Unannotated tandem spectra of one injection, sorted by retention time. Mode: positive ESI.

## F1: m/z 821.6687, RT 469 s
762.574 (100); 638.583 (52); 763.602 (25); 184.073 (5)

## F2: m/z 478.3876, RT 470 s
88.113 (100); 478.386 (67); 419.303 (9); 281.049 (6)

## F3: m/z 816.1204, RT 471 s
184.074 (100); 810.595 (31); 816.122 (22); 185.076 (18); 795.642 (9); 797.662 (5); 762.575 (5); 758.555 (4); 751.534 (4); 125.000 (4); 808.592 (4)

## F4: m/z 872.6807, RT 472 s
814.628 (100); 184.073 (14)

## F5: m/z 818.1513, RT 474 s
818.150 (100); 799.664 (49); 184.074 (41); 800.666 (39); 814.686 (33); 813.680 (33); 760.587 (16); 776.585 (10); 655.641 (9); 759.576 (8); 762.575 (8); 814.615 (7); 185.076 (6); 637.624 (5)

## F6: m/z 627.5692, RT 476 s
627.569 (100); 59.064 (39); 577.507 (18); 609.605 (17); 313.274 (15); 592.526 (13); 339.292 (13); 522.475 (5); 610.513 (3)

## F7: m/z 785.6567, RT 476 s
785.646 (100); 184.073 (28); 767.656 (14); 605.605 (4); 587.595 (1); 264.269 (1); 185.076 (1); 265.271 (1)

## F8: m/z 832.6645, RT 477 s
832.659 (100); 774.638 (14); 184.074 (8); 649.513 (5); 691.613 (4); 774.598 (4); 773.521 (4); 612.609 (3); 472.355 (3); 803.109 (2); 792.572 (2); 630.619 (2); 517.851 (2); 773.496 (2)

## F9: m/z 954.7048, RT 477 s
901.738 (100); 954.694 (69); 919.742 (62); 901.778 (44); 575.485 (41); 894.599 (32); 619.460 (27); 809.650 (24); 617.447 (24); 919.690 (15); 901.714 (14); 901.694 (11); 59.063 (4); 59.071 (4)

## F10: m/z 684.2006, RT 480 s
684.202 (100); 429.087 (32); 341.019 (22); 355.069 (12); 221.084 (6); 281.052 (3); 400.986 (3); 266.999 (3); 489.053 (3); 207.032 (3); 147.064 (1); 324.988 (1); 295.103 (1); 475.002 (1)

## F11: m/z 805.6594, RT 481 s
805.658 (100); 184.073 (12); 746.468 (7); 788.678 (6); 747.616 (6); 801.672 (4); 746.610 (4); 622.511 (4); 747.583 (3); 770.640 (3); 800.641 (2); 774.676 (2); 750.581 (2); 186.075 (2)

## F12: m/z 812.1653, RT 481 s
809.650 (100); 810.654 (92); 184.073 (85); 787.670 (79); 788.671 (58); 812.161 (49); 750.573 (32); 776.593 (26); 751.577 (19); 777.591 (17); 793.676 (12); 652.606 (12); 653.605 (11); 752.582 (11)

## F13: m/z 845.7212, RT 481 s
787.667 (100); 184.073 (21); 845.718 (18); 787.592 (4)

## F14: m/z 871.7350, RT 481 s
813.684 (100); 184.073 (17); 871.736 (14)

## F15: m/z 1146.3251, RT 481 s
1146.320 (100); 355.068 (15); 371.101 (12); 429.088 (12); 1111.297 (9); 445.120 (6); 836.656 (5); 503.103 (4); 519.134 (3); 281.049 (3); 577.126 (3); 835.664 (2); 836.169 (2); 1111.223 (2)

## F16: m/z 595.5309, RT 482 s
577.523 (100); 577.570 (61); 595.528 (25); 236.236 (20); 237.240 (12); 313.276 (11); 265.266 (7); 370.347 (5); 339.287 (4); 264.266 (4)

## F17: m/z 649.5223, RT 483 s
631.600 (100); 265.272 (33); 59.065 (32); 262.248 (26); 613.592 (25); 630.598 (20); 631.641 (17); 263.256 (16); 631.564 (15); 215.146 (15); 629.603 (10); 264.254 (7); 266.262 (3); 264.266 (3)

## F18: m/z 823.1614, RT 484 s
810.650 (100); 809.647 (98); 823.157 (52); 776.591 (26); 750.578 (22); 751.581 (21); 184.072 (17); 652.599 (15); 777.598 (15); 653.595 (12); 626.580 (10); 627.580 (9); 639.584 (5); 763.577 (5)

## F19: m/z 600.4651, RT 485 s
565.518 (100); 600.470 (94); 415.246 (28); 327.289 (18); 313.272 (17); 177.106 (8); 133.087 (7); 415.265 (5); 583.440 (4); 583.534 (4); 369.344 (4); 341.310 (3)

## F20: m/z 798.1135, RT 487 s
780.667 (100); 618.623 (37); 184.073 (32); 786.595 (22); 782.567 (18); 787.667 (16); 738.542 (14); 760.589 (13); 600.597 (12); 760.572 (11); 798.113 (10); 264.267 (10); 760.614 (8); 759.603 (7)

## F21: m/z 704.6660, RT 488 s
704.667 (100); 184.073 (43); 369.350 (20); 370.357 (12); 59.064 (8); 185.077 (8); 317.214 (8); 335.220 (6); 336.223 (5); 686.563 (4); 318.218 (2); 125.003 (2); 589.535 (1)

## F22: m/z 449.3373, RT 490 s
449.337 (100); 59.064 (66); 419.331 (12); 419.315 (7); 389.025 (3)

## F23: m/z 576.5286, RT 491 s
576.535 (100); 447.262 (6); 277.217 (4); 257.235 (2); 175.099 (2)

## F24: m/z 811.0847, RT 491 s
751.575 (100); 184.072 (53); 627.592 (22); 786.595 (18); 627.566 (17); 808.574 (16); 626.585 (12); 776.572 (10); 749.512 (10); 264.267 (9); 652.587 (9); 750.558 (5); 808.603 (5); 807.636 (5)

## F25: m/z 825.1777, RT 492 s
813.681 (100); 814.683 (86); 184.073 (67); 825.170 (40); 776.593 (27); 777.591 (21); 652.602 (11); 653.606 (9); 819.645 (5); 812.650 (3); 185.075 (3)

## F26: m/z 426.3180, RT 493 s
426.319 (100); 417.313 (16); 162.947 (11); 264.269 (5); 262.253 (5); 222.018 (3); 288.931 (2); 381.155 (1); 411.305 (1); 339.192 (1); 295.204 (1); 240.150 (1); 354.873 (1); 184.073 (1)

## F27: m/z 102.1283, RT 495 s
102.129 (100); 60.048 (80); 60.085 (16); 58.069 (16); 74.099 (13); 72.084 (4)

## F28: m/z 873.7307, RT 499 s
873.721 (100); 815.691 (57); 814.577 (38); 786.598 (30); 184.074 (10); 690.593 (8); 814.685 (4); 843.655 (4); 813.580 (3); 59.064 (3); 668.598 (2); 758.562 (2); 870.838 (2)

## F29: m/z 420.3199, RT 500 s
420.314 (100); 325.044 (47); 411.311 (38); 312.999 (28); 297.008 (11); 403.149 (8); 162.945 (8); 309.041 (8); 93.070 (7); 355.094 (6); 268.986 (6); 403.237 (6); 266.950 (5); 264.269 (5)

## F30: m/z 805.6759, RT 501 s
805.685 (100); 184.073 (13); 801.681 (11); 787.671 (10); 185.076 (4); 186.078 (4); 746.470 (2); 750.565 (2); 622.489 (2); 788.642 (2); 506.390 (1); 600.503 (1); 746.588 (1); 187.081 (1)

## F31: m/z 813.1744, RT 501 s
794.682 (100); 632.630 (47); 184.072 (42); 264.268 (32); 795.688 (30); 801.679 (20); 802.684 (17); 614.621 (15); 633.633 (11); 764.589 (6); 765.592 (4); 640.599 (4); 282.278 (3); 641.601 (3)

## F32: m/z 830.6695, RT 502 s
184.073 (100); 668.654 (73); 813.666 (47); 795.648 (36); 824.679 (34); 823.658 (33); 650.640 (32); 825.659 (30); 787.559 (30); 533.421 (25); 824.642 (19); 772.633 (18); 519.433 (15); 689.588 (14)

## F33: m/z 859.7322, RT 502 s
801.681 (100); 824.679 (28); 184.074 (18)

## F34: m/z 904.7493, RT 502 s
904.750 (100); 869.709 (33); 745.597 (20); 613.485 (17); 575.501 (12); 587.460 (11); 589.482 (11); 615.498 (9); 851.713 (9); 577.523 (5); 184.071 (5); 817.640 (4); 277.218 (3); 591.489 (3)

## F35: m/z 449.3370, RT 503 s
449.335 (100); 59.064 (78); 420.313 (15); 419.319 (5); 411.312 (5); 162.951 (4)

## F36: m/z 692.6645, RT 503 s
692.669 (100); 369.352 (34); 675.549 (21); 657.558 (15); 577.532 (11); 657.585 (10); 287.269 (9); 59.064 (7); 412.430 (5); 262.261 (3); 243.207 (3); 435.338 (3); 395.343 (3); 581.220 (2)

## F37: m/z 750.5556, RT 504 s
750.558 (100); 88.115 (13); 369.348 (10); 184.076 (6); 630.607 (5); 609.534 (2); 519.445 (2); 301.217 (2); 243.206 (2); 237.045 (2); 185.074 (1); 154.128 (1); 282.278 (1); 733.516 (1)

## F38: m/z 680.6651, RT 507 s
680.664 (100); 59.064 (15); 663.453 (14); 383.313 (11); 381.299 (8); 575.504 (7); 407.316 (6); 607.389 (4); 604.606 (4); 435.348 (3); 547.472 (3); 519.434 (3); 603.528 (3); 463.373 (3)

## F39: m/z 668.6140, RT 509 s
633.573 (100); 605.602 (77); 631.572 (19); 340.294 (18); 339.292 (17); 264.267 (16); 237.240 (13); 369.340 (13); 623.629 (10); 312.299 (9); 265.271 (9); 623.608 (8); 367.330 (8); 451.382 (5)

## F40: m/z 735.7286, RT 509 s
735.735 (100); 88.113 (23); 630.614 (18); 648.628 (11); 184.072 (10); 264.263 (4); 282.278 (3); 339.290 (3); 630.650 (2); 630.530 (1); 604.625 (1); 600.581 (1); 59.063 (1); 370.378 (1)

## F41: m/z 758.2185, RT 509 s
758.221 (100); 281.051 (18); 503.106 (13); 429.089 (9); 341.017 (7); 355.070 (5); 415.038 (5); 221.084 (4); 147.066 (2); 326.964 (2); 207.031 (2); 295.102 (1); 184.073 (1); 266.998 (1)

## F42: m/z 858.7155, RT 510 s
823.677 (100); 547.476 (9); 595.474 (9); 763.507 (6); 775.530 (5); 805.672 (4); 793.556 (4); 800.652 (3); 259.203 (3); 603.525 (3)

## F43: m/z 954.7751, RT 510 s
954.773 (100); 577.522 (11); 919.735 (10); 901.727 (10); 663.489 (4); 601.511 (3); 575.505 (3); 625.519 (2); 639.494 (2); 88.114 (1); 615.504 (1); 809.668 (1); 872.641 (1); 779.624 (1)

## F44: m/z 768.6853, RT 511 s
768.686 (100); 88.113 (20); 184.074 (14); 310.309 (12); 361.272 (11); 709.502 (4); 627.529 (3); 627.542 (2); 389.307 (1); 369.353 (1); 750.529 (1); 579.527 (1); 282.277 (1); 341.307 (1)

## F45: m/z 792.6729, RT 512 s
493.387 (100); 519.409 (58); 184.072 (37); 603.534 (22); 491.369 (22); 88.113 (14); 577.527 (14); 734.549 (13); 495.410 (12); 641.560 (10); 603.509 (10); 733.516 (9); 491.389 (9); 651.545 (8)

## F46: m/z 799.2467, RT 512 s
184.072 (100); 782.572 (80); 59.063 (64); 781.546 (41); 760.580 (40); 782.606 (20); 774.611 (20); 760.614 (20); 654.598 (19); 782.531 (7); 780.522 (7); 577.544 (6)

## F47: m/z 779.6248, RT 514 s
779.634 (100); 744.618 (49); 132.139 (13); 474.339 (6); 221.045 (5); 655.615 (5); 762.629 (5); 473.327 (4); 492.341 (4); 222.044 (3); 726.637 (3); 490.323 (3); 59.063 (2); 732.557 (2)

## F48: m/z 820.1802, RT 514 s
815.702 (100); 802.683 (99); 816.697 (92); 801.688 (91); 184.074 (89); 820.182 (69); 779.581 (32); 764.578 (29); 765.596 (25); 778.601 (23); 655.626 (19); 764.611 (13); 640.589 (11); 185.077 (9)

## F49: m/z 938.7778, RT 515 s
938.768 (100); 875.707 (14); 903.738 (4); 595.472 (3); 851.672 (2); 597.484 (2); 880.692 (1); 930.650 (1); 880.721 (1); 878.627 (1); 573.498 (1); 593.457 (1); 837.666 (1); 599.485 (1)

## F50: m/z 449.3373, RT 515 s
449.339 (100); 59.064 (79); 410.333 (22); 419.339 (16); 420.319 (6); 419.296 (4)

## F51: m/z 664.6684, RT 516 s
646.638 (100); 664.666 (69); 629.533 (55); 279.289 (23); 628.641 (21); 278.285 (13); 280.289 (12); 552.327 (12); 647.565 (10); 647.542 (9); 59.066 (8); 644.613 (8); 369.356 (7); 629.623 (7)

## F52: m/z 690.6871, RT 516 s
690.689 (100); 369.354 (73); 337.267 (21); 655.548 (17); 184.073 (13); 505.313 (12); 59.063 (10); 655.573 (10); 417.253 (9); 672.605 (6)

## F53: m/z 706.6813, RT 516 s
706.677 (100); 385.346 (14); 411.347 (13); 333.282 (12); 59.063 (11); 407.315 (10); 409.330 (10); 689.581 (9); 671.561 (9); 601.516 (9); 547.471 (9); 433.331 (8); 573.483 (8); 689.557 (5)

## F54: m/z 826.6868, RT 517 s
815.696 (100); 184.072 (42); 778.596 (34); 654.615 (14); 808.695 (11); 646.647 (4); 816.703 (4)

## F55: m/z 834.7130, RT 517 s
799.679 (100); 521.458 (27); 805.134 (16); 184.073 (11); 599.499 (10); 571.467 (10); 781.671 (8); 517.427 (8); 614.619 (8); 632.626 (7); 543.442 (6); 775.525 (6); 261.220 (6); 632.653 (5)

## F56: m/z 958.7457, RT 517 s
958.753 (100); 923.708 (24); 623.500 (11); 597.484 (7); 621.496 (5); 854.653 (3); 900.686 (2); 641.508 (2); 923.778 (2); 898.695 (2); 616.416 (1); 639.491 (1); 337.270 (1); 905.739 (1)

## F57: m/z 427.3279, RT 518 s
427.326 (100); 418.319 (29); 162.945 (15); 264.258 (6); 184.079 (4); 118.923 (4); 264.271 (4); 222.021 (3); 185.118 (2); 86.098 (2); 102.130 (1); 101.107 (1); 184.068 (1); 418.357 (1)

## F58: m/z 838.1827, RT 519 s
778.607 (100); 779.607 (63); 654.616 (60); 838.182 (40); 655.616 (17)

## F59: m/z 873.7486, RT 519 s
815.698 (100); 184.073 (17); 838.698 (9); 786.593 (6)

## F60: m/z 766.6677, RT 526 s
766.667 (100); 88.114 (18); 184.072 (3); 581.539 (2); 707.518 (2); 625.514 (1); 102.129 (1); 493.388 (1); 467.369 (1); 580.549 (1); 707.486 (1); 88.076 (1); 731.673 (1); 101.112 (1)

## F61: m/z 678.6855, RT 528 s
369.351 (100); 678.682 (59); 643.545 (38); 580.542 (25); 367.332 (13); 643.578 (8); 59.064 (6); 161.135 (5); 243.213 (4); 287.274 (4); 643.604 (4); 275.198 (4); 259.245 (4)

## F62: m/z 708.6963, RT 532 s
708.694 (100); 411.345 (20); 59.064 (15); 575.504 (12); 435.348 (12); 409.332 (8); 463.379 (7); 491.408 (6); 547.471 (6); 632.638 (5); 519.440 (4); 437.363 (3); 603.535 (3); 465.389 (1)

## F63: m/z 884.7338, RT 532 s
884.726 (100); 849.695 (43); 867.702 (28); 549.486 (15); 587.462 (10); 573.486 (10); 523.469 (10); 613.478 (9); 601.516 (9); 547.473 (6); 589.484 (5); 593.453 (4); 585.449 (3); 599.502 (3)

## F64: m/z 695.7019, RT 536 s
580.537 (100); 632.633 (45); 650.642 (17); 660.595 (12); 264.269 (12); 579.554 (4); 614.626 (4)

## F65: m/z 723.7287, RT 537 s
723.728 (100); 632.631 (49); 650.634 (22); 370.354 (18); 369.348 (15); 74.099 (12); 264.267 (10); 663.448 (7); 59.064 (6); 614.616 (5); 608.575 (5); 88.112 (5); 688.557 (3); 451.385 (3)

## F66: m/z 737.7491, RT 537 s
737.748 (100); 88.114 (29); 632.636 (19); 650.647 (8); 264.268 (4); 579.536 (4); 702.567 (3); 702.600 (2); 59.063 (2); 432.288 (1); 614.616 (1); 431.290 (1); 282.279 (1); 252.267 (1)

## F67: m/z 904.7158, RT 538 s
904.726 (100); 631.490 (25); 605.476 (17); 577.517 (14); 184.073 (7); 887.726 (5); 293.210 (5); 869.719 (3); 887.569 (2)

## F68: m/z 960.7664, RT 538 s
960.756 (100); 925.721 (46); 599.499 (22); 623.502 (9); 621.487 (4); 88.113 (4); 625.512 (3); 597.492 (3); 313.272 (2); 943.750 (2); 339.288 (2); 943.707 (2); 309.219 (2); 285.219 (1)

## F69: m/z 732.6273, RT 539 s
732.622 (100); 369.351 (31); 184.074 (14); 547.328 (7); 715.584 (6); 509.446 (4); 549.476 (3); 672.600 (3); 714.618 (3); 88.113 (3); 371.361 (2); 203.178 (2); 669.570 (2); 193.015 (2)

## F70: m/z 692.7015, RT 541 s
692.703 (100); 369.348 (53); 657.588 (23); 577.520 (21); 404.251 (16); 675.581 (15); 88.114 (12); 460.303 (12); 674.639 (12); 459.305 (10); 601.504 (10); 59.066 (10); 347.182 (9); 675.683 (7)

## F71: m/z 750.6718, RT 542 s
750.672 (100); 88.114 (31); 709.370 (2)

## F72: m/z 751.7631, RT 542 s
751.755 (100); 88.114 (59); 646.647 (17); 664.660 (8); 652.658 (7); 89.119 (5); 634.651 (4); 278.287 (3)

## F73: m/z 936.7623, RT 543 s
936.756 (100); 575.503 (78); 901.725 (72); 599.503 (12); 621.487 (9); 601.517 (8); 645.485 (7); 309.222 (5); 573.487 (4); 878.699 (3); 919.735 (3); 619.471 (3)

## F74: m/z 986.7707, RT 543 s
951.738 (100); 625.519 (52); 623.506 (26); 88.114 (14); 649.515 (9); 968.774 (8); 339.293 (7); 669.492 (7); 621.485 (7); 647.502 (6); 901.683 (5); 309.222 (4); 431.379 (3); 649.533 (3)

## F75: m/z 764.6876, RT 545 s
764.682 (100); 579.533 (29); 369.349 (22); 746.674 (16); 647.647 (15); 100.114 (9); 102.127 (9); 184.072 (7); 647.563 (3); 623.495 (3); 185.075 (3); 665.661 (3); 747.629 (3); 705.487 (3)

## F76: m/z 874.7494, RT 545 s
787.601 (100); 874.754 (95); 839.706 (56); 815.588 (32); 537.480 (25); 184.072 (21); 786.603 (14); 577.513 (14); 577.486 (14); 857.738 (12); 816.688 (12); 857.706 (12); 575.489 (11); 787.681 (9)

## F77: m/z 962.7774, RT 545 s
962.771 (100); 927.739 (82); 601.515 (65); 625.516 (26); 599.499 (8); 645.482 (6); 647.499 (5); 623.496 (4); 309.220 (4); 339.290 (3); 919.731 (2)

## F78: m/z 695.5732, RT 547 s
695.576 (100); 369.351 (55); 580.538 (25); 327.235 (6); 161.131 (2); 147.116 (2); 309.239 (2)

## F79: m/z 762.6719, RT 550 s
762.668 (100); 680.613 (23); 74.098 (18); 184.072 (17); 369.353 (2); 495.437 (1); 185.075 (1); 440.382 (1); 760.228 (1); 745.625 (1); 465.401 (1); 576.493 (1); 579.520 (1); 577.506 (1)

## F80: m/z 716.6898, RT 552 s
716.688 (100); 59.064 (23)

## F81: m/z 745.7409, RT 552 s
745.738 (100); 88.114 (54); 687.565 (12); 184.071 (5); 88.079 (3); 604.529 (2)

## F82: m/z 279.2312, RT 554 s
98.977 (100); 159.033 (74); 158.997 (50); 149.024 (43); 279.232 (40); 201.046 (23); 219.090 (22); 219.055 (20); 95.086 (7); 67.056 (7); 81.072 (6); 205.083 (6); 173.050 (4); 158.012 (4)

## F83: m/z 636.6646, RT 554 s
636.659 (100); 618.655 (24); 268.300 (17); 368.388 (7); 286.311 (5); 282.318 (5); 619.623 (2); 619.639 (2); 354.372 (2); 562.609 (1); 296.326 (1)

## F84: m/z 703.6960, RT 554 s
703.693 (100); 184.072 (22); 680.622 (3); 685.530 (3)

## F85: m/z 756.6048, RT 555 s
756.602 (100); 696.581 (34); 337.240 (20); 184.072 (3); 636.540 (2); 397.292 (2); 738.609 (1)

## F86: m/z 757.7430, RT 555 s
757.740 (100); 697.582 (53); 100.113 (23); 337.238 (21); 338.245 (13); 184.073 (12); 397.286 (8); 369.347 (5); 696.580 (4); 398.294 (3); 642.583 (3); 281.051 (2); 417.316 (2)

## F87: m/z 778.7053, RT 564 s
743.621 (100); 473.331 (28); 221.048 (19); 761.628 (17); 725.608 (12); 116.143 (10); 88.113 (8); 461.291 (7); 237.042 (5); 193.017 (5); 491.341 (5); 489.332 (4); 731.576 (4); 479.404 (3)

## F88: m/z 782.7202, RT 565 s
782.721 (100); 88.114 (38); 184.073 (16); 551.499 (12); 523.469 (7); 723.491 (3); 599.498 (2); 747.619 (1)

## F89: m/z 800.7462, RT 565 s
782.736 (100); 800.743 (40); 502.498 (20); 264.267 (19); 184.072 (16); 718.598 (13); 479.401 (3)

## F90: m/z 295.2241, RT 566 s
277.216 (100); 179.139 (80); 119.082 (54); 149.088 (51); 235.058 (43); 235.166 (43); 121.104 (39); 222.141 (28); 162.103 (27); 113.953 (25); 81.076 (21); 193.124 (19); 161.104 (18); 84.087 (17)

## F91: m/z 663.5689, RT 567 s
369.351 (100); 663.566 (51); 295.225 (32); 277.216 (16); 179.145 (4); 161.130 (3)

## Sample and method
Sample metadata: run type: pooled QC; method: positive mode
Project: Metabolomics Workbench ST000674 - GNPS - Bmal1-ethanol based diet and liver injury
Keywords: Metabolomics Workbench, ST000674, MS analysis
MassIVE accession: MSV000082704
